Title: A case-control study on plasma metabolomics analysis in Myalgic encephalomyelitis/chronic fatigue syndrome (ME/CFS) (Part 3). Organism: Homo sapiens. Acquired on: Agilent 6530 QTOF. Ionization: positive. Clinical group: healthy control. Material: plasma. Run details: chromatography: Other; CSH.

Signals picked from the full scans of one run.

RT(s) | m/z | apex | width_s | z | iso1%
346 | 352.248 | 3.7e3 | 13 | - | -
346 | 984.456 | 2.9e3 | 8 | - | -
346 | 747.627 | 4.2e3 | 5 | - | -
346 | 803.660 | 3.5e3 | 4 | - | -
346 | 302.144 | 3.2e3 | 6 | - | -
346 | 199.175 | 2.9e3 | 5 | - | -
347 | 658.538 | 1.2e4 | 6 | 1 | 54
347 | 492.403 | 9.2e3 | 19 | - | -
347 | 911.464 | 8.8e3 | 5 | 1 | 38
347 | 798.623 | 6.1e3 | 3 | - | -
347 | 663.490 | 4.9e3 | 3 | 1 | 46
347 | 728.616 | 4.6e3 | 4 | 1 | 57
347 | 743.636 | 3.8e3 | 4 | - | -
347 | 971.420 | 3.4e3 | 3 | - | -
347 | 242.225 | 2.9e3 | 9 | - | -
347 | 969.427 | 2.5e3 | 4 | - | -
347 | 1288.409 | 5.4e3 | 7 | 1 | 91
347 | 239.149 | 3.2e3 | 7 | - | -
347 | 302.148 | 2.4e3 | 7 | - | -
348 | 685.554 | 5.3e3 | 4 | - | -
348 | 338.094 | 3.0e3 | 4 | - | -
348 | 742.631 | 6.7e3 | 6 | 1 | 48
348 | 692.616 | 4.6e3 | 7 | - | -
348 | 136.066 | 3.7e3 | 3 | - | -
348 | 678.600 | 3.5e3 | 5 | - | -
348 | 435.317 | 3.4e3 | 5 | - | -
348 | 700.576 | 2.8e3 | 3 | - | -
348 | 650.561 | 2.5e3 | 2 | - | -
349 | 608.525 | 5.2e3 | 4 | 1 | 62
349 | 453.228 | 4.8e3 | 9 | - | -
349 | 228.105 | 4.4e3 | 19 | - | -
349 | 684.557 | 2.9e3 | 4 | - | -
349 | 592.945 | 2.6e3 | 5 | - | -
349 | 165.115 | 3.4e3 | 12 | - | -
349 | 219.205 | 3.0e3 | 10 | - | -
350 | 200.073 | 3.9e3 | 5 | - | -
350 | 759.585 | 3.4e3 | 3 | - | -
350 | 532.437 | 2.7e3 | 5 | - | -
350 | 552.431 | 2.5e3 | 5 | - | -
350 | 914.611 | 8.8e3 | 5 | 1 | 49
350 | 197.176 | 5.5e3 | 12 | - | -
350 | 862.634 | 4.2e3 | 4 | - | -
350 | 440.216 | 3.4e3 | 9 | - | -
350 | 602.516 | 3.2e3 | 5 | - | -
350 | 136.071 | 2.4e3 | 4 | - | -
351 | 151.096 | 2.6e3 | 4 | - | -
351 | 799.640 | 2.5e3 | 4 | - | -
351 | 822.634 | 9.9e3 | 7 | 1 | 57
351 | 537.534 | 8.8e3 | 5 | 1 | 40
351 | 255.236 | 5.3e3 | 10 | - | -
351 | 165.111 | 3.3e3 | 10 | - | -
351 | 551.419 | 2.5e3 | 3 | - | -
352 | 777.568 | 8.3e3 | 5 | - | -
352 | 937.482 | 6.1e3 | 5 | 1 | 54
352 | 924.014 | 3.3e3 | 18 | - | -
352 | 381.285 | 2.4e3 | 3 | - | -
352 | 638.651 | 8.8e3 | 5 | 1 | 51
352 | 1598.204 | 7.0e3 | 4 | 1 | 114
352 | 523.885 | 6.4e3 | 5 | - | -
352 | 1314.425 | 4.7e3 | 7 | 1 | 88
352 | 1556.183 | 3.8e3 | 3 | 1 | 69
352 | 303.309 | 3.8e3 | 5 | - | -
352 | 800.622 | 3.7e3 | 2 | - | -
352 | 1648.216 | 3.4e3 | 3 | 1 | 95
352 | 302.150 | 2.6e3 | 4 | - | -
353 | 892.557 | 9.8e3 | 6 | 1 | 58
353 | 816.617 | 7.0e3 | 5 | - | -
353 | 1606.212 | 5.9e3 | 3 | 1 | 77
353 | 839.628 | 4.0e3 | 8 | - | -
353 | 1586.205 | 3.3e3 | 3 | 1 | 104
353 | 153.135 | 3.3e3 | 10 | - | -
353 | 1532.200 | 3.0e3 | 2 | 1 | 72
353 | 950.515 | 2.8e3 | 7 | 1 | 72
353 | 269.248 | 2.4e3 | 6 | - | -
353 | 1126.876 | 2.3e3 | 4 | 1 | 81
353 | 918.572 | 3.5e3 | 8 | 1 | 59
353 | 214.090 | 2.9e3 | 10 | - | -
353 | 829.673 | 2.7e3 | 10 | - | -
354 | 704.616 | 7.8e3 | 4 | 1 | 57
354 | 661.551 | 7.1e3 | 4 | 1 | 67
354 | 676.584 | 3.1e3 | 5 | - | -
354 | 718.632 | 1.1e4 | 3 | - | -
355 | 639.496 | 6.6e3 | 5 | 1 | 47
355 | 701.411 | 2.9e3 | 7 | - | -
355 | 898.613 | 2.5e3 | 3 | - | -
355 | 824.620 | 8.3e3 | 11 | 1 | 48
355 | 791.549 | 6.9e3 | 6 | - | -
355 | 768.576 | 5.1e3 | 7 | - | -
355 | 733.512 | 3.7e3 | 4 | - | -
355 | 801.609 | 3.6e3 | 3 | - | -
356 | 731.491 | 9.5e3 | 5 | 1 | 60
356 | 963.590 | 2.8e3 | 5 | 1 | 83
356 | 1347.879 | 5.0e3 | 4 | 1 | 87
356 | 303.307 | 4.4e3 | 57 | - | -
356 | 818.565 | 4.2e3 | 2 | 1 | 67
356 | 816.604 | 2.6e3 | 4 | - | -
357 | 1236.960 | 7.7e3 | 3 | 1 | 105
357 | 784.534 | 4.8e3 | 3 | - | -
357 | 267.256 | 3.6e3 | 3 | - | -
357 | 748.038 | 3.1e3 | 18 | - | -
357 | 350.253 | 3.0e3 | 5 | - | -
357 | 762.569 | 3.0e3 | 2 | - | -
357 | 687.438 | 2.8e3 | 2 | - | -
357 | 694.498 | 2.5e3 | 3 | - | -
358 | 254.241 | 2.4e3 | 3 | - | -
358 | 1126.041 | 8.2e3 | 5 | 1 | 83
358 | 272.262 | 3.4e3 | 5 | - | -
358 | 242.121 | 3.3e3 | 10 | - | -
359 | 610.587 | 5.9e3 | 7 | - | -
359 | 255.233 | 5.2e3 | 4 | - | -
359 | 381.284 | 2.6e3 | 5 | - | -
360 | 611.591 | 5.4e3 | 7 | 1 | 49
360 | 625.624 | 5.3e3 | 5 | 1 | 45
360 | 256.821 | 2.5e3 | 7 | - | -
361 | 435.319 | 3.8e3 | 18 | - | -
361 | 302.146 | 2.9e3 | 7 | - | -
362 | 338.092 | 4.2e3 | 12 | - | -
362 | 658.549 | 3.8e3 | 5 | 1 | 48
362 | 258.099 | 3.4e3 | 5 | - | -
362 | 551.926 | 3.2e3 | 17 | - | -
362 | 138.907 | 2.4e3 | 21 | - | -
362 | 440.215 | 3.6e3 | 13 | - | -
363 | 493.410 | 3.6e3 | 3 | - | -
363 | 206.088 | 3.5e3 | 6 | - | -
363 | 153.138 | 3.5e3 | 3 | - | -
363 | 686.556 | 4.2e3 | 5 | - | -
363 | 702.546 | 3.9e3 | 3 | - | -
363 | 138.122 | 3.2e3 | 5 | - | -
363 | 166.100 | 3.1e3 | 16 | - | -
363 | 214.091 | 2.6e3 | 3 | - | -
363 | 660.552 | 2.5e3 | 6 | - | -
364 | 754.580 | 8.6e3 | 6 | - | -
364 | 841.627 | 3.7e3 | 7 | - | -
364 | 704.620 | 3.4e3 | 7 | - | -
364 | 242.120 | 3.3e3 | 2 | - | -
364 | 860.613 | 3.1e3 | 5 | - | -
364 | 912.494 | 2.8e3 | 4 | - | -
364 | 703.563 | 2.4e3 | 6 | - | -
364 | 195.122 | 5.9e3 | 61 | - | -
364 | 886.504 | 4.3e3 | 7 | - | -
364 | 775.561 | 4.0e3 | 4 | - | -
364 | 269.251 | 2.4e3 | 13 | - | -
365 | 768.641 | 3.3e3 | 7 | 1 | 54
365 | 695.636 | 2.6e3 | 13 | - | -
365 | 896.697 | 2.5e3 | 4 | - | -
365 | 684.557 | 6.3e3 | 4 | 1 | 65
365 | 744.611 | 2.3e3 | 4 | - | -
366 | 178.121 | 4.5e3 | 24 | - | -
366 | 885.497 | 4.0e3 | 3 | - | -
366 | 912.509 | 2.8e3 | 6 | - | -
366 | 711.567 | 2.7e3 | 5 | - | -
366 | 246.241 | 2.5e3 | 3 | - | -
366 | 848.654 | 9.8e3 | 11 | 1 | 78
366 | 136.066 | 3.9e3 | 6 | - | -
366 | 882.602 | 3.3e3 | 7 | 1 | 69
366 | 219.204 | 2.6e3 | 10 | - | -
367 | 781.618 | 1.1e4 | 7 | 1 | 63
367 | 884.505 | 6.2e3 | 6 | 1 | 46
367 | 942.458 | 2.9e3 | 6 | - | -
367 | 865.609 | 4.6e3 | 13 | 1 | 46
367 | 887.500 | 2.8e3 | 6 | - | -
367 | 924.021 | 2.8e3 | 8 | - | -
368 | 694.633 | 4.7e3 | 10 | - | -
368 | 864.649 | 4.7e3 | 5 | - | -
368 | 228.105 | 3.7e3 | 4 | - | -
368 | 758.586 | 3.5e3 | 3 | - | -
368 | 200.076 | 3.3e3 | 10 | - | -
368 | 544.925 | 2.4e3 | 14 | - | -
368 | 773.623 | 9.0e3 | 8 | - | -
368 | 606.974 | 2.8e3 | 13 | - | -
369 | 584.564 | 2.5e3 | 5 | - | -
369 | 205.189 | 4.0e3 | 28 | - | -
369 | 938.528 | 3.5e3 | 12 | - | -
369 | 820.641 | 3.5e3 | 6 | 1 | 64
370 | 642.600 | 4.4e3 | 6 | 1 | 45
370 | 758.579 | 3.8e3 | 7 | - | -
370 | 258.099 | 3.5e3 | 28 | - | -
370 | 936.537 | 3.3e3 | 9 | - | -
370 | 228.108 | 3.2e3 | 4 | - | -
370 | 239.147 | 2.6e3 | 8 | - | -
370 | 784.587 | 4.0e3 | 10 | - | -
370 | 628.582 | 3.1e3 | 5 | 1 | 45
370 | 230.138 | 3.1e3 | 4 | - | -
370 | 755.581 | 3.0e3 | 3 | - | -
370 | 766.590 | 2.9e3 | 6 | - | -
370 | 875.647 | 2.6e3 | 7 | - | -
371 | 1073.307 | 5.3e3 | 4 | 1 | 93
371 | 891.610 | 5.1e3 | 8 | 1 | 74
371 | 1072.307 | 4.2e3 | 4 | - | -
371 | 136.071 | 2.9e3 | 5 | - | -
371 | 917.626 | 2.5e3 | 9 | - | -
371 | 569.567 | 8.9e3 | 6 | 1 | 27
371 | 808.636 | 8.4e3 | 7 | - | -
371 | 1573.255 | 6.2e3 | 5 | 1 | 98
371 | 520.883 | 3.4e3 | 11 | - | -
371 | 1550.208 | 3.3e3 | 4 | 1 | 90
371 | 1547.235 | 3.0e3 | 2 | 1 | 88
371 | 350.254 | 2.9e3 | 7 | - | -
371 | 242.221 | 2.6e3 | 2 | - | -
371 | 512.497 | 2.5e3 | 2 | - | -
372 | 1551.200 | 3.5e3 | 4 | - | -
372 | 239.151 | 2.7e3 | 11 | - | -
373 | 1599.267 | 6.2e3 | 4 | 1 | 117
373 | 151.097 | 3.0e3 | 9 | - | -
373 | 480.395 | 2.6e3 | 14 | - | -
373 | 868.561 | 6.2e3 | 6 | 1 | 40
373 | 729.562 | 6.0e3 | 7 | - | -
373 | 300.145 | 5.9e3 | 30 | - | -
373 | 826.627 | 4.6e3 | 6 | - | -
373 | 856.643 | 3.6e3 | 5 | - | -
373 | 792.615 | 3.5e3 | 5 | - | -
373 | 165.112 | 3.4e3 | 15 | - | -
373 | 869.559 | 3.2e3 | 5 | - | -
373 | 238.210 | 3.0e3 | 6 | - | -
373 | 199.173 | 2.9e3 | 13 | - | -
373 | 730.574 | 2.8e3 | 5 | - | -
373 | 924.015 | 2.8e3 | 38 | - | -
373 | 867.593 | 2.5e3 | 6 | - | -
374 | 1290.430 | 4.5e3 | 7 | 1 | 69
374 | 826.639 | 3.7e3 | 3 | - | -
374 | 302.142 | 3.2e3 | 5 | - | -
374 | 926.526 | 2.6e3 | 5 | 1 | 87
374 | 840.639 | 2.6e3 | 9 | - | -
374 | 126.105 | 2.3e3 | 9 | - | -
374 | 206.090 | 3.8e3 | 14 | - | -
374 | 894.576 | 2.9e3 | 8 | - | -
374 | 718.632 | 2.9e3 | 8 | - | -
374 | 866.595 | 2.4e3 | 7 | - | -
375 | 200.074 | 3.2e3 | 9 | - | -
375 | 150.026 | 2.7e3 | 7 | - | -
375 | 832.650 | 2.4e3 | 7 | - | -
375 | 654.602 | 9.5e3 | 4 | 1 | 51
375 | 634.539 | 4.5e3 | 6 | - | -
375 | 910.520 | 3.7e3 | 9 | 1 | 54
375 | 549.485 | 3.4e3 | 4 | - | -
375 | 914.493 | 3.3e3 | 8 | - | -
375 | 390.284 | 2.9e3 | 7 | - | -
376 | 584.527 | 8.6e3 | 6 | 1 | 42
376 | 640.584 | 4.3e3 | 6 | - | -
376 | 589.479 | 4.3e3 | 5 | 1 | 44
376 | 138.126 | 4.7e3 | 29 | - | -
376 | 381.282 | 2.4e3 | 8 | - | -
377 | 687.566 | 8.8e3 | 6 | 1 | 51
377 | 664.465 | 3.7e3 | 6 | - | -
377 | 413.269 | 3.2e3 | 4 | - | -
377 | 915.476 | 3.0e3 | 5 | 1 | 56
377 | 665.509 | 5.1e3 | 5 | - | -
377 | 913.488 | 4.7e3 | 8 | - | -
377 | 338.090 | 4.3e3 | 4 | - | -
377 | 702.595 | 4.3e3 | 5 | 1 | 43
377 | 915.492 | 2.7e3 | 5 | 1 | 62
377 | 670.620 | 2.7e3 | 5 | - | -
377 | 770.655 | 2.4e3 | 9 | 1 | 73
378 | 730.630 | 7.3e3 | 5 | 1 | 56
378 | 799.641 | 4.5e3 | 6 | - | -
378 | 686.569 | 3.3e3 | 5 | - | -
378 | 744.646 | 8.6e3 | 5 | 1 | 64
378 | 592.948 | 3.2e3 | 10 | - | -
378 | 701.577 | 3.1e3 | 6 | - | -
378 | 716.615 | 2.8e3 | 5 | - | -
378 | 717.610 | 2.5e3 | 4 | - | -
379 | 236.167 | 7.2e3 | 16 | - | -
379 | 303.310 | 4.1e3 | 5 | - | -
379 | 822.475 | 3.8e3 | 5 | - | -
379 | 594.576 | 3.8e3 | 6 | 1 | 40
379 | 480.397 | 3.3e3 | 21 | - | -
379 | 254.240 | 3.3e3 | 3 | - | -
379 | 807.650 | 3.2e3 | 4 | - | -
379 | 533.908 | 2.5e3 | 6 | - | -
379 | 849.273 | 2.5e3 | 4 | 1 | 69
380 | 765.566 | 6.3e3 | 4 | - | -
380 | 178.120 | 3.6e3 | 13 | - | -
380 | 548.537 | 2.8e3 | 5 | - | -
380 | 939.507 | 2.6e3 | 5 | 1 | 66
380 | 836.622 | 2.5e3 | 4 | - | -
380 | 188.056 | 7.5e3 | 11 | - | -
380 | 566.549 | 7.1e3 | 5 | 1 | 38
380 | 762.647 | 6.1e3 | 6 | - | -
380 | 200.071 | 3.3e3 | 4 | - | -
380 | 776.614 | 2.4e3 | 4 | - | -
381 | 778.603 | 3.3e3 | 9 | 1 | 73
381 | 214.089 | 3.2e3 | 8 | - | -
381 | 136.069 | 2.6e3 | 3 | - | -
382 | 761.649 | 1.1e4 | 7 | - | -
382 | 122.059 | 9.7e3 | 4 | - | -
382 | 250.988 | 2.4e3 | 4 | - | -
382 | 218.120 | 2.3e3 | 3 | - | -
382 | 666.600 | 1.1e4 | 6 | 1 | 56
382 | 138.124 | 3.7e3 | 3 | - | -
382 | 766.577 | 3.3e3 | 4 | 1 | 34
382 | 756.636 | 2.6e3 | 9 | 1 | 76
382 | 700.573 | 2.6e3 | 15 | - | -
382 | 199.173 | 2.4e3 | 4 | - | -
383 | 652.585 | 1.0e4 | 5 | - | -
383 | 746.571 | 4.0e3 | 5 | - | -
383 | 575.503 | 1.1e4 | 5 | 1 | 44
383 | 122.062 | 1.1e4 | 2 | - | -
383 | 230.139 | 4.0e3 | 18 | - | -
383 | 654.596 | 3.3e3 | 3 | - | -
383 | 754.578 | 3.0e3 | 5 | - | -
384 | 566.944 | 4.6e3 | 35 | - | -
384 | 464.376 | 2.9e3 | 8 | - | -
384 | 606.979 | 2.3e3 | 3 | - | -
384 | 616.500 | 6.3e3 | 3 | 1 | 36
384 | 242.122 | 3.3e3 | 9 | - | -
384 | 219.204 | 3.3e3 | 11 | - | -
384 | 551.930 | 3.1e3 | 10 | - | -
385 | 283.262 | 3.3e3 | 24 | - | -
385 | 766.587 | 2.5e3 | 7 | - | -
385 | 670.597 | 2.4e3 | 3 | - | -
386 | 390.288 | 2.6e3 | 21 | - | -
386 | 628.564 | 6.9e3 | 6 | 1 | 37
387 | 692.616 | 1.0e4 | 7 | - | -
387 | 369.350 | 6.1e3 | 8 | 1 | 38
387 | 831.693 | 5.8e3 | 5 | - | -
387 | 585.496 | 3.4e3 | 6 | - | -
387 | 657.497 | 2.9e3 | 5 | - | -
387 | 606.970 | 2.8e3 | 11 | - | -
387 | 592.942 | 2.6e3 | 10 | - | -
387 | 805.666 | 2.5e3 | 6 | - | -
387 | 900.516 | 2.4e3 | 8 | - | -
387 | 601.519 | 6.8e3 | 6 | 1 | 50
387 | 600.522 | 3.9e3 | 7 | - | -
387 | 206.091 | 3.5e3 | 10 | - | -
387 | 558.489 | 3.2e3 | 6 | - | -
387 | 837.625 | 3.0e3 | 7 | 1 | 69
387 | 138.906 | 2.9e3 | 13 | - | -
387 | 166.099 | 2.8e3 | 8 | - | -
387 | 199.174 | 2.8e3 | 3 | - | -
387 | 642.532 | 1.1e4 | 5 | - | -
387 | 658.493 | 2.4e3 | 4 | - | -
388 | 795.634 | 4.1e3 | 7 | - | -
388 | 693.620 | 5.3e3 | 6 | - | -
388 | 832.693 | 3.0e3 | 7 | - | -
388 | 350.251 | 2.9e3 | 4 | - | -
388 | 619.528 | 2.4e3 | 5 | 1 | 63
389 | 242.224 | 4.5e3 | 12 | - | -
389 | 136.062 | 3.5e3 | 4 | - | -
389 | 302.148 | 3.1e3 | 3 | - | -
389 | 796.625 | 2.6e3 | 10 | - | -
389 | 256.822 | 2.5e3 | 17 | - | -
390 | 267.254 | 5.7e3 | 73 | - | -
390 | 898.516 | 2.5e3 | 9 | - | -
390 | 825.677 | 4.9e3 | 14 | 1 | 60
390 | 214.090 | 3.4e3 | 7 | - | -
390 | 778.592 | 2.9e3 | 4 | - | -
390 | 198.862 | 2.5e3 | 3 | - | -
390 | 252.224 | 2.4e3 | 16 | - | -
391 | 205.189 | 3.9e3 | 14 | - | -
391 | 199.175 | 2.9e3 | 6 | - | -
392 | 338.093 | 6.1e3 | 20 | - | -
392 | 802.656 | 4.6e3 | 6 | 1 | 63
392 | 829.676 | 3.0e3 | 7 | 1 | 61
392 | 352.108 | 2.9e3 | 19 | - | -
392 | 276.199 | 2.6e3 | 4 | - | -
392 | 772.620 | 2.7e3 | 9 | - | -
392 | 656.618 | 2.5e3 | 2 | - | -
392 | 269.244 | 2.4e3 | 6 | - | -
393 | 822.647 | 4.6e3 | 8 | 1 | 47
393 | 924.532 | 4.4e3 | 6 | 1 | 64
393 | 138.123 | 3.5e3 | 4 | - | -
393 | 879.609 | 2.6e3 | 11 | - | -
393 | 219.205 | 2.3e3 | 8 | - | -
393 | 863.636 | 4.1e3 | 8 | 1 | 65
393 | 905.623 | 3.4e3 | 5 | - | -
393 | 780.587 | 3.2e3 | 5 | - | -
393 | 848.649 | 2.9e3 | 10 | 1 | 69
394 | 440.216 | 5.6e3 | 26 | - | -
394 | 548.501 | 3.4e3 | 5 | - | -
394 | 598.545 | 2.7e3 | 8 | - | -
394 | 821.652 | 4.6e3 | 9 | - | -
394 | 748.623 | 4.3e3 | 7 | - | -
394 | 138.906 | 3.0e3 | 6 | - | -
394 | 390.280 | 2.4e3 | 8 | - | -
395 | 196.864 | 2.5e3 | 19 | - | -
396 | 696.649 | 9.9e3 | 7 | 1 | 42
396 | 195.124 | 5.9e3 | 5 | - | -
396 | 228.106 | 4.1e3 | 25 | - | -
396 | 250.987 | 3.0e3 | 9 | - | -
396 | 680.441 | 2.8e3 | 4 | - | -
396 | 140.903 | 2.4e3 | 15 | - | -
396 | 338.090 | 6.3e3 | 6 | - | -
397 | 535.911 | 4.7e3 | 96 | - | -
397 | 662.569 | 4.1e3 | 7 | - | -
397 | 283.261 | 3.5e3 | 11 | - | -
397 | 767.548 | 2.3e3 | 5 | - | -
397 | 138.127 | 5.0e3 | 8 | - | -
397 | 781.560 | 2.7e3 | 5 | - | -
397 | 323.194 | 2.4e3 | 18 | - | -
398 | 453.228 | 9.7e3 | 18 | 1 | 21
398 | 679.433 | 5.4e3 | 5 | - | -
399 | 435.321 | 4.3e3 | 21 | - | -
399 | 153.136 | 4.0e3 | 27 | - | -
399 | 258.098 | 3.6e3 | 17 | - | -
399 | 242.124 | 3.6e3 | 14 | - | -
399 | 548.924 | 3.0e3 | 24 | - | -
399 | 624.556 | 2.6e3 | 4 | - | -
399 | 300.287 | 5.2e3 | 53 | - | -
400 | 236.167 | 6.1e3 | 20 | - | -
400 | 852.673 | 2.8e3 | 5 | - | -
